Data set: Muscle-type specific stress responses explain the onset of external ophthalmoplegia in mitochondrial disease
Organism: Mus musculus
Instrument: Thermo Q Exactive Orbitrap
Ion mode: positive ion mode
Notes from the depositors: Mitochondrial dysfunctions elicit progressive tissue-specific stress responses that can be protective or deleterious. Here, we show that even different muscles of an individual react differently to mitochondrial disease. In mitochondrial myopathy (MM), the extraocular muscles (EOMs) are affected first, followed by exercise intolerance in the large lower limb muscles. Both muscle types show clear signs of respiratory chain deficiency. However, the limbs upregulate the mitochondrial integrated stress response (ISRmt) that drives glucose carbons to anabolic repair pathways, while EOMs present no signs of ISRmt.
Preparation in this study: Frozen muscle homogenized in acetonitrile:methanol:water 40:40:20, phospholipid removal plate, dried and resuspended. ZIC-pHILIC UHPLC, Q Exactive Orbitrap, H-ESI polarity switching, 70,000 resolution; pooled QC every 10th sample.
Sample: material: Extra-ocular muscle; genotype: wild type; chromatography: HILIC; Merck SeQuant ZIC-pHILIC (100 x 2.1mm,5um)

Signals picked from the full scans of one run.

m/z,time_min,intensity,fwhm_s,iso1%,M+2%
123.055,3.39,6.2e7,9,-,-
218.211,3.57,2.4e8,33,13,1
123.055,3.57,1.1e8,12,-,-
74.096,3.57,7.3e6,7,-,-
83.060,3.57,4.3e6,12,-,-
69.045,3.70,1.2e7,5,-,-
83.060,3.70,3.3e6,8,-,-
74.096,3.72,5.3e6,29,-,-
118.086,3.76,1.0e7,25,-,-
124.059,3.82,5.9e6,40,-,-
69.045,3.86,3.7e7,13,-,-
69.045,3.98,4.0e7,5,4,-
69.045,4.02,4.8e7,6,3,-
272.185,4.04,8.8e6,27,14,2
246.206,4.07,4.9e7,10,14,1
232.191,4.09,3.5e6,7,15,-
266.151,4.11,3.9e7,6,13,-
314.181,4.11,5.9e6,6,-,-
270.154,4.11,4.2e6,6,-,-
310.177,4.11,3.4e6,6,20,-
202.180,4.13,1.8e9,8,12,-
123.055,4.13,2.2e8,6,7,-
467.324,4.13,2.3e7,5,26,-
203.178,4.13,6.4e6,7,-,-
102.091,4.13,5.8e6,5,-,-
83.060,4.13,4.0e6,16,-,-
253.128,4.13,2.7e6,6,-,-
69.045,4.15,8.7e7,3,-,-
85.065,4.15,3.3e6,8,-,-
62.060,4.15,3.1e6,5,-,-
148.097,4.17,3.1e6,14,-,-
130.086,4.17,2.6e6,16,-,-
70.048,4.19,1.5e7,7,-,-
277.139,4.19,2.7e6,5,-,-
69.045,4.21,4.2e8,10,0,-
60.045,4.21,6.0e6,10,-,-
70.042,4.21,2.9e6,9,-,-
69.045,4.23,4.2e8,5,0,-
138.066,4.25,2.1e7,3,-,-
70.048,4.25,1.3e7,7,-,-
209.102,4.25,3.1e6,12,-,-
69.045,4.27,3.0e8,5,0,-
124.039,4.29,4.3e6,6,9,-
250.093,4.29,4.0e6,9,12,-
104.070,4.29,2.6e6,6,-,-
138.066,4.31,6.2e7,9,7,-
123.055,4.31,5.4e7,9,-,-
142.072,4.31,2.6e6,6,-,-
121.040,4.33,4.3e6,10,9,-
246.170,4.33,4.0e6,14,15,-
166.086,4.33,3.2e6,10,12,-
169.061,4.33,2.3e6,12,12,-
134.081,4.40,3.0e6,9,6,-
74.096,4.44,4.6e6,41,-,-
83.060,4.44,3.2e6,20,-,-
134.060,4.44,3.1e6,7,10,-
104.071,4.44,3.0e6,12,-,-
69.045,4.46,5.4e7,9,-,-
202.107,4.68,4.1e6,22,11,-
59.061,4.68,2.5e6,6,-,-
184.097,4.72,2.3e6,22,10,-
220.118,4.73,6.8e7,22,10,1
251.160,4.73,7.5e6,18,11,-
150.113,4.73,5.3e6,8,-,-
138.128,4.77,7.7e6,12,-,-
69.045,4.83,4.3e6,9,-,-
232.154,4.85,2.4e7,18,11,1
104.071,4.85,2.7e6,8,-,-
83.060,4.85,2.7e6,30,-,-
304.300,4.89,1.4e7,34,22,2
138.128,4.89,8.9e6,7,10,-
212.095,4.91,1.1e7,85,7,5
138.128,4.95,8.8e6,6,-,-
104.071,4.95,2.6e6,22,-,-
59.061,4.99,3.5e6,12,-,-
144.138,5.11,6.8e6,20,-,-
182.102,5.11,3.9e6,30,-,-
165.076,5.11,3.7e6,27,-,-
171.076,5.11,3.3e6,28,8,-
59.061,5.16,4.0e6,9,-,-
268.104,5.24,2.2e8,20,11,1
269.101,5.24,3.2e6,20,-,-
479.192,5.24,2.8e6,22,-,-
258.170,5.34,8.9e6,21,14,1
208.072,5.34,4.4e6,68,10,-
74.096,5.36,3.6e6,7,-,-
59.061,5.38,4.8e6,14,-,-
317.100,5.40,3.5e6,20,-,-
83.060,5.44,2.4e6,6,-,-
136.062,5.46,2.3e7,25,-,-
114.066,5.49,2.3e6,12,-,-
74.096,5.53,4.0e6,11,-,-
59.061,5.55,5.8e6,8,-,-
136.062,5.57,3.5e7,14,5,11
114.066,5.59,7.3e6,4,-,-
114.066,5.63,1.7e7,7,-,-
230.248,5.65,1.1e7,27,15,1
114.066,5.71,6.3e7,5,-,-
115.069,5.79,5.2e6,5,-,-
74.096,5.81,4.5e6,7,-,-
114.066,5.85,1.3e8,8,-,-
59.061,5.87,8.9e6,5,-,-
114.066,5.91,1.5e8,8,4,-
227.125,5.91,1.8e7,16,8,-
74.096,5.92,4.7e6,7,-,-
218.139,5.96,3.1e7,23,10,1
114.066,6.04,9.7e7,6,-,-
166.086,6.04,2.0e7,6,-,-
74.096,6.04,6.3e6,9,-,-
158.118,6.04,5.3e6,11,10,-
83.060,6.04,3.7e6,35,-,-
120.081,6.04,2.6e6,6,-,-
59.061,6.06,1.0e7,7,-,-
83.060,6.08,2.5e6,7,-,-
202.180,6.14,1.3e7,5,12,-
69.045,6.14,3.4e6,5,2,-
59.061,6.16,9.5e6,12,-,-
104.071,6.20,2.4e6,6,-,-
229.155,6.24,6.0e7,29,11,1
166.086,6.26,1.6e8,18,9,-
120.081,6.26,2.6e7,18,9,-
446.219,6.31,3.8e6,20,20,-
114.066,6.35,1.2e7,5,-,-
137.081,6.37,2.6e7,30,6,1
119.070,6.37,5.3e6,30,3,3
104.071,6.37,4.0e6,11,5,-
154.107,6.37,3.5e6,29,-,-
83.060,6.37,3.0e6,25,-,-
59.061,6.41,1.2e7,18,-,-
114.066,6.43,1.1e7,6,-,-
104.071,6.43,4.3e6,13,-,-
138.049,6.53,2.9e6,6,-,-
137.046,6.59,1.3e8,6,-,-
59.061,6.59,1.4e7,11,3,-
239.106,6.63,6.5e6,19,28,3
114.066,6.63,5.8e6,7,-,-
176.074,6.65,5.6e6,16,7,4
59.061,6.66,1.8e7,22,3,-
61.040,6.68,1.4e7,5,-,-
137.046,6.70,2.5e8,7,6,-
138.043,6.70,3.8e6,15,5,-
61.040,6.72,1.9e7,5,-,-
202.216,6.76,7.4e6,25,12,-
273.084,6.76,6.7e6,18,-,-
61.040,6.80,7.0e7,5,-,-
61.040,6.82,8.1e7,6,-,-
144.102,6.82,7.4e6,7,-,-
61.040,6.84,9.5e7,5,-,-
61.040,6.90,1.3e8,6,0,-
144.102,6.92,1.4e7,6,-,-
61.040,6.96,1.3e8,4,0,-
121.072,6.96,1.1e7,19,3,-
76.076,6.96,6.8e6,8,-,-
102.066,6.96,3.9e6,13,4,-
83.060,6.98,2.8e6,15,-,-
61.040,7.00,1.3e8,6,0,-
61.040,7.01,1.3e8,5,0,-
144.102,7.01,1.6e7,6,8,1
59.061,7.03,1.9e7,7,-,-
61.040,7.05,1.3e8,13,0,-
76.076,7.11,1.4e7,9,3,-
102.066,7.11,3.2e6,10,-,-
132.102,7.15,4.5e7,6,-,-
59.061,7.19,2.8e7,6,-,-
86.096,7.19,9.8e6,7,-,-
74.096,7.19,4.6e6,7,-,-
262.165,7.19,4.1e6,17,14,2
59.061,7.21,2.7e7,5,-,-
268.140,7.23,3.9e6,17,13,-
359.103,7.23,3.4e6,26,12,5
83.060,7.23,3.0e6,9,-,-
241.155,7.23,2.3e6,154,-,-
86.096,7.27,1.2e7,5,6,-
132.102,7.29,8.9e7,12,7,-
86.096,7.33,1.1e7,8,7,-
59.061,7.35,3.4e7,10,-,-
74.096,7.37,4.8e6,8,-,-
127.073,7.38,7.0e6,5,-,-
83.060,7.38,3.3e6,36,-,-
144.102,7.38,3.1e6,19,-,-
85.028,7.42,2.7e6,8,-,-
204.133,7.48,7.2e6,19,-,-
85.028,7.50,3.5e6,5,-,-
205.121,7.50,2.7e6,17,-,-
204.123,7.52,9.5e8,19,10,1
58.065,7.56,3.0e6,13,-,-
127.073,7.58,2.4e7,16,4,-
204.115,7.58,6.9e6,19,-,-
59.061,7.60,3.4e7,15,-,-
204.113,7.60,7.7e6,17,-,-
118.082,7.64,2.9e6,9,-,-
118.086,7.67,4.5e8,7,-,-
150.058,7.69,6.9e6,5,-,-
132.102,7.71,4.0e7,20,-,-
118.082,7.71,3.6e6,8,-,-
86.096,7.73,6.8e6,8,-,-
58.065,7.73,4.5e6,10,5,-
400.183,7.73,3.7e6,15,17,-
59.073,7.73,3.0e6,15,-,-
235.165,7.73,2.4e6,10,-,-
